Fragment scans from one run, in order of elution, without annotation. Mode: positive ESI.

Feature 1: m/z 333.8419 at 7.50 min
m/z (Th)	INTENSITY
95.0660	459
95.0722	603
95.0784	837
95.0846	711
95.0908	369
97.0516	441
97.0579	558
97.0641	360
121.0638	378
121.0708	405
121.0778	414
133.0953	432
133.1026	450
139.0962	459
139.1037	999
139.1112	936
139.1187	468
319.2620	333

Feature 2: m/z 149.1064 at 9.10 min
m/z (Th)	INTENSITY
121.0219	154
121.0288	683
121.0358	999
121.0428	709
121.0498	273

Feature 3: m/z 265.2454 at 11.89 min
m/z (Th)	INTENSITY
95.0784	188
95.0846	188
95.0908	158
97.0891	333
97.0954	469
97.1017	320
97.1079	140
98.9692	447
98.9756	798
98.9819	653
98.9882	267
102.1150	473
102.1214	999
102.1278	955
102.1342	473
113.0463	145
207.8813	184
213.1612	149

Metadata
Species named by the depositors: Fungi
Mass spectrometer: micrOTOF
Preparation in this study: Crude extracts of fungal pure cultures analysed by UPLC-HR-ESI-MS/MS on a micrOTOF instrument.
Method: UPLC-HR-ESI-MS/MS micrOTOF
Material: crude extract of pure culture
Setting: root endosphere of plants, Europe
Project: Metabolomics-based chemotaxonomy of root endophytic fungi - UPLC-HR-ESI-MS/MS dataset
